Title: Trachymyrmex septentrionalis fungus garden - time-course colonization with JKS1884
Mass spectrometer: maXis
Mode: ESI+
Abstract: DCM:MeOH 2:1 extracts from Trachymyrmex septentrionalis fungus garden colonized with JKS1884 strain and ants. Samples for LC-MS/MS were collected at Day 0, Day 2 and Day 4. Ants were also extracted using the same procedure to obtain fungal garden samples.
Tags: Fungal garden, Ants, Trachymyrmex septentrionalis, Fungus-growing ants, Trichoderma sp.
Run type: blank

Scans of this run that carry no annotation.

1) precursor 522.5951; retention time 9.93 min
mz | 184.0712 | 185.0112 | 190.9072 | 270.3142 | 271.3141 | 284.3284 | 287.0822 | 296.3388 | 431.1850 | 506.5610 | 520.2729 | 520.5817 | 522.5936
Relative intensity | 51 | 48 | 52 | 122 | 64 | 75 | 55 | 103 | 51 | 99 | 52 | 109 | 999

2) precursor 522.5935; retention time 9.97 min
mz | 125.0752 | 135.9631 | 169.0863 | 176.0677 | 209.0665 | 222.0141 | 225.0377 | 240.2363 | 268.3004 | 269.2934 | 275.1624 | 282.2901 | 296.3251 | 307.1613 | 328.3556 | 365.2970 | 407.2328 | 441.7985 | 506.5728 | 520.6028 | 522.5924
Relative intensity | 42 | 57 | 49 | 47 | 47 | 44 | 68 | 65 | 112 | 49 | 43 | 45 | 84 | 49 | 45 | 49 | 65 | 55 | 80 | 72 | 999

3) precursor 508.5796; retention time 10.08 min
mz | 144.0665 | 254.2829 | 255.2491 | 256.2990 | 257.2940 | 282.2780 | 284.3314 | 285.3340 | 296.3182 | 338.3853 | 339.3785 | 340.3962 | 356.3005 | 356.3862 | 357.3904 | 506.5679 | 508.5795
Relative intensity | 7 | 8 | 8 | 45 | 8 | 8 | 42 | 7 | 7 | 27 | 8 | 9 | 8 | 231 | 64 | 12 | 999

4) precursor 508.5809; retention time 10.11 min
mz | 256.2985 | 257.3008 | 284.3276 | 300.3255 | 338.3755 | 356.3868 | 357.3932 | 505.3238 | 506.5645 | 508.5800
Relative intensity | 25 | 8 | 27 | 8 | 34 | 230 | 36 | 8 | 16 | 999

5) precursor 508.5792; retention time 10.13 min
mz | 100.1155 | 109.1037 | 163.0619 | 256.2969 | 282.3166 | 284.3342 | 285.3342 | 338.3770 | 356.3883 | 357.3905 | 506.5519 | 508.5800
Relative intensity | 7 | 7 | 9 | 24 | 8 | 24 | 11 | 34 | 230 | 27 | 13 | 999

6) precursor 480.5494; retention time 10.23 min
mz | 104.9969 | 148.0915 | 171.0616 | 175.0311 | 244.2625 | 257.0320 | 257.2165 | 284.3302 | 310.3468 | 328.3524 | 329.3642 | 356.3536 | 356.3904 | 480.5489
Relative intensity | 70 | 49 | 70 | 49 | 54 | 62 | 60 | 98 | 85 | 148 | 51 | 45 | 110 | 999

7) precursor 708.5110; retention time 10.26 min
mz | 439.2012 | 440.2062 | 495.2655 | 496.2701 | 497.2729 | 551.3279 | 552.3328 | 553.3333 | 607.3900 | 608.3948 | 609.3987 | 663.4542 | 664.4561 | 665.4604
Relative intensity | 185 | 39 | 878 | 222 | 53 | 999 | 317 | 67 | 737 | 342 | 65 | 454 | 229 | 69

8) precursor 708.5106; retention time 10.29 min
mz | 439.2019 | 440.2074 | 495.2647 | 496.2675 | 497.2683 | 551.3266 | 552.3300 | 553.3324 | 607.3895 | 608.3928 | 609.3970 | 663.4523 | 664.4576 | 665.4597
Relative intensity | 160 | 36 | 920 | 256 | 43 | 999 | 328 | 66 | 756 | 307 | 66 | 447 | 205 | 59

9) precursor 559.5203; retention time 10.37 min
mz | 179.1149 | 201.0463 | 273.1439 | 302.9651 | 338.3935 | 346.8816 | 559.5140
Relative intensity | 41 | 44 | 34 | 38 | 37 | 32 | 999

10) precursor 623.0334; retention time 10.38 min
mz | 287.9539 | 291.9326 | 300.2962 | 300.3227 | 311.9460 | 331.9525 | 393.9683 | 395.9666 | 413.9802 | 415.9732 | 455.9853 | 475.9937 | 477.9887 | 478.9998 | 540.0092 | 541.0137 | 558.0186 | 559.0269 | 602.0333 | 620.7033 | 621.4229 | 623.0350
Relative intensity | 89 | 115 | 155 | 91 | 84 | 134 | 238 | 151 | 284 | 230 | 262 | 199 | 615 | 91 | 903 | 109 | 456 | 107 | 97 | 350 | 95 | 999

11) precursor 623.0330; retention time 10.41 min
mz | 245.9340 | 268.9803 | 269.9386 | 282.2773 | 287.9446 | 289.9413 | 331.9499 | 351.9660 | 393.9723 | 413.9803 | 415.9771 | 455.9889 | 457.9845 | 475.9937 | 477.9895 | 478.9992 | 540.0055 | 541.0192 | 558.0143 | 560.5045 | 620.6994 | 623.0289
Relative intensity | 101 | 93 | 95 | 116 | 95 | 85 | 148 | 143 | 208 | 276 | 129 | 199 | 75 | 202 | 352 | 107 | 770 | 115 | 502 | 99 | 232 | 999

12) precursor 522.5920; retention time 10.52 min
mz | 184.1623 | 191.0637 | 224.0605 | 225.0440 | 237.1106 | 267.2737 | 268.2986 | 270.3175 | 271.3185 | 282.3155 | 296.3341 | 344.9442 | 352.3535 | 370.3749 | 481.0080 | 519.3370 | 520.2947 | 520.5694 | 522.5948
Relative intensity | 50 | 42 | 41 | 36 | 36 | 43 | 155 | 166 | 56 | 63 | 46 | 40 | 99 | 39 | 46 | 43 | 45 | 100 | 999

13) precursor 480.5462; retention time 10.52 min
mz | 107.0869 | 114.1283 | 116.9955 | 173.1386 | 176.0646 | 197.0916 | 237.1614 | 248.1538 | 256.2942 | 265.2531 | 282.3126 | 284.3307 | 324.3627 | 328.3282 | 328.3673 | 343.1473 | 478.3411 | 480.5492
Relative intensity | 55 | 53 | 44 | 51 | 47 | 55 | 55 | 60 | 101 | 55 | 79 | 87 | 45 | 46 | 53 | 49 | 85 | 999

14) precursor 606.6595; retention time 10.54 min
mz | 134.9958 | 204.0323 | 267.2725 | 282.2837 | 283.9714 | 284.3328 | 296.3294 | 324.3361 | 328.3513 | 329.3608 | 340.3552 | 352.3981 | 355.0769 | 365.1945 | 381.2513 | 399.2382 | 590.6693 | 603.4323 | 604.6306 | 606.6526
Relative intensity | 57 | 88 | 124 | 66 | 52 | 68 | 178 | 105 | 58 | 57 | 68 | 72 | 59 | 53 | 56 | 57 | 70 | 57 | 87 | 999

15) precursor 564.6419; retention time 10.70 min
mz | 110.1079 | 115.9663 | 282.2781 | 282.3147 | 284.3312 | 285.3264 | 296.3229 | 308.2953 | 309.3233 | 310.3024 | 312.3603 | 313.3599 | 328.3561 | 329.3672 | 338.3847 | 356.3305 | 356.3910 | 483.9857 | 525.4024 | 561.4613 | 562.6293 | 564.6411
Relative intensity | 7 | 9 | 20 | 13 | 27 | 14 | 14 | 8 | 7 | 8 | 14 | 12 | 28 | 13 | 7 | 13 | 8 | 7 | 7 | 7 | 41 | 999

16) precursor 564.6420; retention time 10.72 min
mz | 256.2982 | 264.2610 | 282.2747 | 282.3193 | 284.2926 | 284.3292 | 300.3180 | 310.3141 | 312.3237 | 312.3624 | 321.1349 | 328.3563 | 329.3633 | 331.1516 | 340.3932 | 408.7911 | 476.2658 | 522.5684 | 561.3819 | 562.3988 | 562.6155 | 564.6409
Relative intensity | 14 | 7 | 16 | 17 | 8 | 21 | 10 | 16 | 11 | 14 | 9 | 54 | 13 | 9 | 11 | 8 | 8 | 9 | 8 | 9 | 24 | 999

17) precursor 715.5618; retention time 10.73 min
mz | 157.0988 | 158.0630 | 173.1318 | 211.0952 | 212.1614 | 213.1290 | 217.1228 | 309.1293 | 378.3260 | 415.9936 | 433.3058 | 434.3058 | 435.3214 | 496.2791 | 532.9946 | 578.9881 | 669.5071 | 697.5484 | 715.5643
Relative intensity | 59 | 59 | 55 | 62 | 49 | 48 | 54 | 58 | 58 | 48 | 999 | 239 | 51 | 55 | 51 | 70 | 57 | 68 | 464

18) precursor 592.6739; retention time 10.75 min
mz | 134.9790 | 156.1797 | 162.0004 | 175.1044 | 272.2906 | 284.3295 | 285.3487 | 293.2203 | 296.2975 | 298.3157 | 300.3187 | 309.3228 | 310.3183 | 333.2025 | 338.3504 | 338.3775 | 340.3903 | 417.2205 | 473.3508 | 590.5522 | 590.6642 | 592.6730
Relative intensity | 11 | 9 | 13 | 9 | 14 | 31 | 9 | 8 | 7 | 8 | 8 | 8 | 11 | 9 | 8 | 11 | 21 | 7 | 8 | 13 | 62 | 999

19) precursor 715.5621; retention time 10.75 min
mz | 123.0431 | 145.0990 | 173.1384 | 181.0741 | 197.0779 | 267.0135 | 277.1319 | 411.3453 | 433.3051 | 434.3084 | 505.2238 | 575.5345 | 647.5025 | 647.5510 | 652.8996 | 655.6050 | 712.6385
Relative intensity | 40 | 41 | 46 | 45 | 49 | 41 | 44 | 39 | 999 | 290 | 44 | 42 | 42 | 52 | 48 | 45 | 42

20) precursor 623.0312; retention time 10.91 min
mz | 300.3257 | 301.2857 | 311.2986 | 331.9514 | 340.3613 | 351.9574 | 353.9668 | 368.3822 | 393.9700 | 413.9900 | 455.9850 | 457.9775 | 475.9900 | 477.9834 | 478.9954 | 494.0049 | 540.0028 | 558.0183 | 620.6245 | 620.7123 | 621.4336 | 623.0331
Relative intensity | 284 | 112 | 173 | 284 | 149 | 108 | 202 | 109 | 300 | 115 | 172 | 119 | 273 | 650 | 148 | 121 | 999 | 388 | 107 | 463 | 173 | 816

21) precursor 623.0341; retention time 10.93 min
mz | 266.9850 | 282.2823 | 290.9267 | 292.9196 | 300.2932 | 300.3351 | 311.9454 | 331.9540 | 393.9706 | 395.9721 | 415.9717 | 435.9697 | 455.9845 | 475.9941 | 477.9854 | 478.9792 | 540.0071 | 541.0094 | 558.0131 | 620.6975 | 621.4140 | 623.0300
Relative intensity | 84 | 204 | 81 | 94 | 137 | 140 | 170 | 174 | 346 | 92 | 264 | 84 | 307 | 282 | 404 | 121 | 803 | 118 | 111 | 457 | 192 | 999

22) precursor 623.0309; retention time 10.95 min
mz | 125.9918 | 168.0035 | 282.2836 | 290.9312 | 300.3231 | 309.9535 | 331.9499 | 351.9572 | 353.9612 | 368.3852 | 393.9737 | 413.9775 | 415.9628 | 455.9854 | 475.9965 | 477.9858 | 540.0045 | 541.0082 | 558.0220 | 620.7064 | 621.4241 | 623.0324
Relative intensity | 137 | 108 | 180 | 97 | 112 | 98 | 185 | 264 | 99 | 99 | 316 | 147 | 212 | 264 | 231 | 459 | 999 | 173 | 339 | 734 | 211 | 836

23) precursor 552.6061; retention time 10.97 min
mz | 108.0939 | 166.0912 | 223.0655 | 267.2691 | 268.2729 | 272.3014 | 284.3284 | 296.3299 | 297.3341 | 298.3501 | 299.3491 | 300.3245 | 337.1594 | 356.3871 | 357.3926 | 371.1846 | 411.4447 | 534.6139 | 549.3818 | 550.3408 | 550.6285 | 552.6047
Relative intensity | 42 | 48 | 55 | 124 | 46 | 63 | 133 | 589 | 214 | 81 | 37 | 169 | 59 | 121 | 51 | 36 | 52 | 79 | 39 | 36 | 858 | 999

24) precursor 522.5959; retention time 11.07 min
mz | 240.2403 | 256.3062 | 267.2723 | 268.2982 | 270.3167 | 284.3303 | 296.3304 | 300.3516 | 328.3529 | 369.4430 | 455.9480 | 520.5887 | 522.5931
Relative intensity | 55 | 85 | 56 | 198 | 85 | 99 | 98 | 55 | 41 | 54 | 43 | 67 | 999

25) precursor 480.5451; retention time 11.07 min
mz | 184.9782 | 273.0640 | 280.3035 | 282.3010 | 282.3239 | 300.9645 | 356.3971 | 357.3864 | 365.1458 | 395.2386 | 398.9889 | 480.5517
Relative intensity | 43 | 65 | 45 | 43 | 43 | 63 | 78 | 47 | 44 | 51 | 44 | 999

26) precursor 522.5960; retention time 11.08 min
mz | 239.2348 | 268.2881 | 270.2764 | 270.3100 | 284.3360 | 296.3313 | 300.3327 | 328.3528 | 333.1925 | 362.0440 | 387.0925 | 506.5771 | 520.5748 | 522.5949
Relative intensity | 46 | 97 | 70 | 80 | 67 | 77 | 116 | 63 | 63 | 54 | 44 | 52 | 69 | 999

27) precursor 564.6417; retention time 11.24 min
mz | 112.0372 | 252.2631 | 256.2933 | 282.2457 | 282.2794 | 283.2867 | 284.2928 | 284.3318 | 299.2884 | 300.2915 | 310.3080 | 312.3168 | 312.3633 | 313.3707 | 328.3542 | 329.3553 | 340.3765 | 343.3758 | 370.4145 | 561.3899 | 562.6234 | 564.6407
Relative intensity | 13 | 11 | 12 | 9 | 29 | 18 | 24 | 24 | 9 | 10 | 11 | 21 | 20 | 11 | 33 | 14 | 10 | 9 | 15 | 10 | 34 | 999

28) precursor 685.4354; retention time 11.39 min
mz | 135.1241 | 223.1696 | 355.0594 | 397.0898 | 581.9605 | 685.4308
Relative intensity | 52 | 49 | 62 | 47 | 50 | 999

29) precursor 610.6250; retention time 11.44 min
mz | 151.1468 | 281.2968 | 282.2782 | 283.2807 | 284.2839 | 296.3317 | 299.3068 | 300.3137 | 309.3258 | 310.2736 | 310.3094 | 311.3165 | 327.3363 | 328.3369 | 352.3895 | 372.3828 | 419.0078 | 565.5831 | 566.5573 | 567.5988 | 607.6711 | 608.6687
Relative intensity | 40 | 244 | 999 | 171 | 56 | 99 | 442 | 91 | 239 | 77 | 873 | 211 | 313 | 107 | 64 | 33 | 34 | 52 | 73 | 38 | 134 | 331

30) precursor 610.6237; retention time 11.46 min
mz | 268.2776 | 281.2925 | 282.2805 | 283.2796 | 284.2859 | 299.3087 | 300.3054 | 309.3243 | 310.3095 | 311.3108 | 327.3373 | 328.3424 | 565.5694 | 566.5690 | 606.6752 | 607.6636 | 608.6691
Relative intensity | 31 | 134 | 841 | 205 | 30 | 260 | 105 | 228 | 999 | 220 | 314 | 40 | 74 | 106 | 32 | 61 | 301

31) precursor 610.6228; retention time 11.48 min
mz | 231.0364 | 263.1395 | 281.2946 | 282.2784 | 283.2825 | 296.3419 | 299.3026 | 300.3110 | 309.2797 | 309.3261 | 310.3083 | 311.3115 | 324.3365 | 327.3347 | 328.3340 | 354.3894 | 385.1713 | 565.5685 | 566.5776 | 607.6603 | 608.6099 | 608.6689
Relative intensity | 74 | 66 | 466 | 967 | 296 | 94 | 579 | 190 | 65 | 259 | 999 | 362 | 67 | 699 | 69 | 81 | 72 | 172 | 89 | 282 | 70 | 739

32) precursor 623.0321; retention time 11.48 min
mz | 270.2786 | 287.9578 | 290.9283 | 300.2884 | 300.3283 | 301.3191 | 331.9502 | 333.9451 | 351.9531 | 353.9595 | 373.9648 | 393.9697 | 415.9850 | 455.9900 | 457.9813 | 475.9850 | 477.9866 | 540.0029 | 541.0050 | 558.0239 | 620.7064 | 623.0352
Relative intensity | 101 | 117 | 147 | 190 | 216 | 107 | 130 | 147 | 152 | 130 | 131 | 149 | 195 | 270 | 131 | 189 | 419 | 999 | 152 | 383 | 426 | 836

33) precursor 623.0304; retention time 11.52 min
mz | 204.9772 | 221.9464 | 287.9485 | 290.0125 | 300.2852 | 301.3245 | 331.9486 | 349.9552 | 351.9626 | 391.9658 | 393.9681 | 415.9736 | 455.9830 | 458.0043 | 475.9915 | 477.9938 | 539.9448 | 540.0046 | 558.0092 | 620.6971 | 621.4147 | 623.0352
Relative intensity | 119 | 80 | 124 | 103 | 121 | 100 | 266 | 85 | 90 | 89 | 223 | 88 | 225 | 91 | 204 | 500 | 126 | 999 | 357 | 327 | 177 | 655

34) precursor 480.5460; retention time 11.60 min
mz | 191.0123 | 193.0921 | 226.9601 | 256.2936 | 268.2958 | 282.3155 | 296.3348 | 300.3318 | 310.0907 | 356.3915 | 357.3985 | 478.5235 | 480.5459
Relative intensity | 54 | 78 | 61 | 130 | 53 | 161 | 55 | 167 | 66 | 194 | 73 | 53 | 999

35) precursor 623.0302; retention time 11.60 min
mz | 137.0607 | 254.9230 | 274.9361 | 282.2742 | 287.9593 | 290.9301 | 300.2892 | 300.3140 | 329.9523 | 340.3529 | 393.9738 | 395.9732 | 413.9730 | 415.9673 | 457.9850 | 475.9950 | 477.9901 | 540.0068 | 558.0239 | 620.7025 | 621.4407 | 623.0292
Relative intensity | 140 | 171 | 202 | 273 | 121 | 119 | 171 | 214 | 256 | 169 | 315 | 134 | 184 | 168 | 127 | 178 | 347 | 999 | 327 | 622 | 125 | 780

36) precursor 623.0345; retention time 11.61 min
mz | 168.0073 | 212.9080 | 282.2722 | 289.9430 | 292.9269 | 300.2894 | 300.3218 | 373.9615 | 393.9617 | 413.9815 | 415.9678 | 455.9924 | 475.9937 | 477.9856 | 478.9962 | 540.0026 | 541.0100 | 558.0151 | 604.6391 | 620.7095 | 621.4124 | 623.0318
Relative intensity | 87 | 76 | 100 | 75 | 91 | 125 | 132 | 103 | 203 | 175 | 169 | 121 | 343 | 521 | 92 | 999 | 128 | 255 | 112 | 189 | 130 | 943

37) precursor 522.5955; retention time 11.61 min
mz | 179.0791 | 188.9996 | 205.0701 | 268.2980 | 270.3065 | 287.2542 | 296.3279 | 312.3713 | 328.3468 | 370.3765 | 506.5158 | 519.2554 | 522.5950
Relative intensity | 62 | 56 | 48 | 109 | 55 | 46 | 169 | 47 | 61 | 76 | 56 | 49 | 999

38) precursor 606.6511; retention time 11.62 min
mz | 198.0579 | 267.2704 | 282.2782 | 294.3122 | 298.3141 | 310.7894 | 324.3484 | 328.3536 | 352.4022 | 356.3958 | 429.0111 | 505.2518 | 519.0024 | 590.6533 | 606.6551
Relative intensity | 45 | 75 | 144 | 48 | 51 | 42 | 47 | 99 | 67 | 104 | 41 | 47 | 50 | 47 | 999

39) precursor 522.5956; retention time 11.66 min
mz | 145.0067 | 183.1728 | 187.0218 | 239.2525 | 256.3039 | 268.2966 | 270.3142 | 271.3311 | 272.2927 | 282.2775 | 284.3251 | 296.3159 | 370.3547 | 396.8425 | 493.0538 | 506.5655 | 520.5844 | 522.5939
Relative intensity | 35 | 40 | 58 | 41 | 35 | 59 | 175 | 52 | 82 | 46 | 39 | 58 | 36 | 39 | 41 | 42 | 59 | 999

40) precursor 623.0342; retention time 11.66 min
mz | 243.9451 | 245.9285 | 248.9765 | 265.9239 | 300.3221 | 301.2968 | 331.9518 | 393.9716 | 413.9846 | 415.9680 | 455.9800 | 456.0275 | 457.9787 | 476.0044 | 477.9828 | 478.9747 | 540.0040 | 541.0057 | 558.0130 | 559.0172 | 620.7065 | 623.0329
Relative intensity | 119 | 121 | 86 | 80 | 177 | 131 | 165 | 359 | 151 | 90 | 102 | 107 | 126 | 134 | 175 | 83 | 999 | 193 | 216 | 125 | 461 | 648

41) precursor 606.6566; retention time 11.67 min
mz | 207.0929 | 240.2748 | 267.2665 | 282.3091 | 284.3328 | 310.3122 | 323.3251 | 323.3551 | 324.3446 | 352.3483 | 352.4008 | 370.3684 | 547.4575 | 562.3634 | 604.6435 | 606.6545
Relative intensity | 60 | 49 | 113 | 49 | 92 | 83 | 65 | 55 | 94 | 55 | 70 | 60 | 61 | 57 | 50 | 999

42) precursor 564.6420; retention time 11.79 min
mz | 123.0472 | 133.9782 | 256.2969 | 282.2805 | 282.3132 | 283.2805 | 284.2982 | 284.3317 | 285.3285 | 299.3023 | 300.3015 | 309.3234 | 310.3129 | 311.3045 | 312.3640 | 328.3578 | 352.3969 | 356.3809 | 561.3860 | 562.3581 | 562.6305 | 564.6420
Relative intensity | 10 | 13 | 14 | 58 | 26 | 11 | 13 | 29 | 13 | 17 | 14 | 17 | 74 | 13 | 14 | 43 | 10 | 10 | 16 | 14 | 37 | 999

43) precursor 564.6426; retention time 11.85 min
mz | 237.1133 | 252.2716 | 256.2932 | 281.2824 | 282.2793 | 283.2809 | 285.3373 | 299.3018 | 300.2835 | 310.3112 | 311.3151 | 312.3282 | 312.3576 | 324.3334 | 327.3348 | 328.3538 | 329.3157 | 338.3743 | 367.9736 | 479.8087 | 562.6344 | 564.6415
Relative intensity | 9 | 9 | 19 | 11 | 82 | 10 | 15 | 15 | 21 | 40 | 34 | 10 | 15 | 14 | 9 | 55 | 10 | 10 | 9 | 8 | 42 | 999

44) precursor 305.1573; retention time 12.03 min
mz | 108.0833 | 121.0913 | 149.1207 | 222.1882 | 231.1027 | 303.0856 | 305.1552
Relative intensity | 50 | 51 | 73 | 55 | 48 | 62 | 999

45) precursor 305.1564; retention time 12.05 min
mz | 138.0878 | 203.0357 | 219.0560 | 238.1457 | 249.0281 | 302.3080 | 303.1297 | 305.1574
Relative intensity | 38 | 34 | 36 | 42 | 38 | 37 | 34 | 999

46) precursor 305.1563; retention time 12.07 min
mz | 95.0878 | 107.0918 | 124.0602 | 134.0973 | 136.1132 | 138.0687 | 154.1140 | 169.9930 | 208.1700 | 212.2406 | 235.0257 | 267.1251 | 303.1145 | 303.1970 | 305.1556
Relative intensity | 29 | 39 | 34 | 25 | 28 | 31 | 31 | 25 | 37 | 42 | 33 | 25 | 26 | 28 | 999

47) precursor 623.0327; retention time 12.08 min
mz | 245.9386 | 247.9357 | 267.9351 | 282.2824 | 287.9450 | 289.9438 | 300.3256 | 301.2924 | 331.9555 | 333.9496 | 351.9590 | 353.9547 | 393.9684 | 415.9746 | 455.9789 | 475.9940 | 477.9886 | 540.0024 | 558.0088 | 620.6985 | 621.4235 | 623.0312
Relative intensity | 104 | 109 | 106 | 135 | 99 | 141 | 173 | 129 | 101 | 107 | 114 | 99 | 319 | 204 | 153 | 449 | 356 | 999 | 369 | 418 | 148 | 956

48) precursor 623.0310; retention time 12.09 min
mz | 269.9400 | 282.2749 | 289.9404 | 300.2866 | 300.3201 | 329.9554 | 331.9493 | 349.9626 | 351.9623 | 393.9696 | 395.9706 | 413.9829 | 415.9778 | 455.9864 | 476.0003 | 477.9910 | 479.0027 | 540.0061 | 541.0137 | 558.0158 | 620.6993 | 623.0329
Relative intensity | 90 | 215 | 89 | 90 | 98 | 157 | 172 | 91 | 90 | 282 | 87 | 121 | 161 | 359 | 260 | 551 | 90 | 999 | 136 | 383 | 193 | 784

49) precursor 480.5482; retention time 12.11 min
mz | 194.0838 | 221.1042 | 285.0715 | 285.3344 | 308.2981 | 310.3439 | 318.1789 | 328.3603 | 356.3959 | 377.0732 | 480.5469
Relative intensity | 68 | 60 | 54 | 54 | 67 | 89 | 53 | 154 | 178 | 61 | 999

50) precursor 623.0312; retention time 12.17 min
mz | 125.9929 | 269.9358 | 274.9290 | 289.9437 | 329.9561 | 331.9549 | 333.9455 | 351.9573 | 353.9585 | 373.9536 | 393.9706 | 413.9741 | 415.9677 | 455.9866 | 457.9811 | 475.9928 | 477.9878 | 478.9893 | 540.0054 | 541.0049 | 558.0200 | 623.0309
Relative intensity | 49 | 71 | 53 | 116 | 61 | 112 | 50 | 110 | 50 | 62 | 280 | 176 | 146 | 221 | 81 | 198 | 444 | 67 | 999 | 120 | 308 | 882

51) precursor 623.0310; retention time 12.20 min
mz | 125.9954 | 274.9329 | 287.9461 | 289.9438 | 290.9245 | 292.9225 | 331.9532 | 333.9485 | 351.9579 | 373.9614 | 393.9702 | 413.9784 | 415.9716 | 455.9884 | 457.9844 | 475.9940 | 477.9880 | 478.9881 | 540.0059 | 541.0031 | 558.0161 | 623.0319
Relative intensity | 44 | 45 | 36 | 84 | 50 | 43 | 112 | 36 | 118 | 48 | 219 | 122 | 163 | 205 | 59 | 186 | 329 | 58 | 999 | 67 | 304 | 807

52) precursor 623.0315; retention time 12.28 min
mz | 269.9386 | 287.9444 | 289.9399 | 290.9265 | 331.9526 | 333.9466 | 351.9640 | 353.9509 | 393.9698 | 395.9655 | 413.9789 | 415.9716 | 455.9859 | 457.9843 | 475.9958 | 477.9890 | 478.9828 | 540.0060 | 541.0082 | 558.0139 | 559.0210 | 623.0320
Relative intensity | 45 | 43 | 74 | 66 | 83 | 39 | 53 | 44 | 203 | 59 | 129 | 127 | 220 | 75 | 257 | 304 | 44 | 936 | 119 | 334 | 41 | 999

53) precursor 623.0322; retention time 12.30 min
mz | 269.9380 | 287.9473 | 289.9422 | 291.9409 | 331.9517 | 351.9584 | 353.9535 | 373.9649 | 393.9712 | 395.9697 | 413.9761 | 415.9717 | 455.9868 | 457.9821 | 475.9946 | 477.9902 | 478.9887 | 540.0057 | 541.0095 | 558.0168 | 559.0189 | 623.0335
Relative intensity | 52 | 62 | 82 | 59 | 102 | 97 | 44 | 51 | 213 | 44 | 131 | 144 | 172 | 39 | 211 | 372 | 64 | 999 | 102 | 305 | 36 | 872

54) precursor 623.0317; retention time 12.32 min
mz | 125.9934 | 269.9367 | 287.9496 | 289.9411 | 291.9381 | 329.9589 | 331.9533 | 351.9605 | 393.9710 | 395.9663 | 413.9732 | 415.9730 | 455.9871 | 457.9824 | 475.9937 | 477.9882 | 478.9856 | 540.0056 | 541.0062 | 558.0172 | 559.0176 | 623.0327
Relative intensity | 49 | 45 | 50 | 69 | 43 | 59 | 111 | 75 | 214 | 45 | 156 | 147 | 159 | 79 | 271 | 392 | 50 | 999 | 102 | 341 | 50 | 920

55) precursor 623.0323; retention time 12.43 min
mz | 269.9370 | 287.9478 | 289.9418 | 290.9262 | 291.9381 | 331.9521 | 351.9594 | 353.9554 | 393.9702 | 395.9653 | 413.9763 | 415.9725 | 455.9867 | 457.9824 | 475.9936 | 477.9885 | 478.9907 | 540.0059 | 541.0076 | 558.0150 | 559.0175 | 623.0322
Relative intensity | 45 | 53 | 85 | 46 | 48 | 129 | 103 | 51 | 221 | 42 | 171 | 143 | 226 | 67 | 236 | 396 | 61 | 999 | 114 | 356 | 45 | 878

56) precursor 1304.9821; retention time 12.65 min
mz | 203.1526 | 378.2113 | 507.4836 | 622.0344 | 683.9484 | 685.9589 | 701.9656 | 702.9686 | 703.9556 | 705.0039 | 705.9712 | 706.0232 | 706.9885 | 711.9576 | 713.9397 | 754.8107 | 773.9661 | 832.4251 | 1089.5410 | 1108.1227 | 1184.3267 | 1304.9784
Relative intensity | 39 | 40 | 41 | 248 | 197 | 70 | 999 | 232 | 426 | 49 | 36 | 45 | 43 | 131 | 73 | 55 | 45 | 35 | 64 | 74 | 51 | 264

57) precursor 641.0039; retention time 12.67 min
mz | 123.0798 | 279.9379 | 359.9593 | 393.9840 | 416.9726 | 420.8221 | 440.8893 | 447.0094 | 452.0051 | 462.6933 | 476.9771 | 505.1847 | 529.3546 | 540.0073 | 566.8096 | 582.0234 | 602.0180 | 603.0410 | 622.0337 | 637.9794 | 638.9990 | 640.9991
Relative intensity | 122 | 91 | 110 | 91 | 89 | 82 | 94 | 91 | 83 | 109 | 82 | 110 | 109 | 89 | 83 | 116 | 999 | 122 | 89 | 159 | 89 | 265

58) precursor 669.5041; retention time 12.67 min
mz | 409.0686 | 477.9969 | 540.0026 | 558.0165 | 602.0184 | 621.9545 | 622.0317 | 623.0325
Relative intensity | 31 | 68 | 115 | 57 | 115 | 36 | 999 | 226

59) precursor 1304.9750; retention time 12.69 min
mz | 226.8952 | 260.8858 | 277.8988 | 425.0936 | 524.7959 | 622.0322 | 644.6258 | 653.8331 | 683.9469 | 684.9476 | 685.9523 | 701.9595 | 702.9630 | 703.9598 | 704.9660 | 705.9764 | 711.9490 | 713.9508 | 841.8751 | 905.1652 | 1047.9493 | 1208.0863
Relative intensity | 40 | 40 | 40 | 50 | 39 | 292 | 40 | 37 | 218 | 45 | 81 | 999 | 269 | 506 | 110 | 99 | 122 | 58 | 45 | 50 | 36 | 36

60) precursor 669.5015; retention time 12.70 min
mz | 540.0032 | 602.0312 | 622.0292 | 623.0269 | 640.9997
Relative intensity | 58 | 105 | 999 | 162 | 52

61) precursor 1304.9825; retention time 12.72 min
mz | 230.8907 | 321.8888 | 376.8209 | 494.3780 | 608.4747 | 621.9551 | 622.0319 | 623.0262 | 683.9542 | 685.9648 | 701.9595 | 702.9598 | 703.8680 | 703.9641 | 704.9589 | 705.9870 | 725.0052 | 730.5474 | 819.5839 | 856.6228 | 989.8718 | 1304.9863
Relative intensity | 31 | 34 | 34 | 41 | 39 | 41 | 225 | 42 | 190 | 84 | 999 | 62 | 32 | 330 | 78 | 50 | 35 | 39 | 40 | 31 | 35 | 203

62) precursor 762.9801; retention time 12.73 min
mz | 331.9582 | 455.9928 | 477.9918 | 540.0054 | 602.0226 | 603.0259 | 622.0334 | 673.9451 | 675.9727 | 677.9612 | 678.9615 | 693.9482 | 694.9667 | 695.9741 | 696.9715 | 705.9885 | 719.9643 | 721.9621 | 722.9539 | 737.9620 | 739.9693 | 740.9711
Relative intensity | 112 | 127 | 124 | 360 | 870 | 148 | 401 | 104 | 117 | 999 | 126 | 136 | 157 | 967 | 197 | 239 | 114 | 976 | 102 | 115 | 616 | 159

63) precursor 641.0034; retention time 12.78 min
mz | 113.0104 | 243.9237 | 250.9352 | 266.9094 | 330.9259 | 346.9540 | 388.8536 | 434.8549 | 480.5032 | 518.0119 | 535.6551 | 540.0001 | 574.7067 | 582.0140 | 601.9589 | 602.0239 | 603.0306 | 617.9814 | 622.0256 | 638.9738 | 640.9998
Relative intensity | 50 | 42 | 58 | 58 | 38 | 47 | 47 | 40 | 40 | 48 | 40 | 84 | 46 | 134 | 44 | 999 | 138 | 40 | 99 | 40 | 170
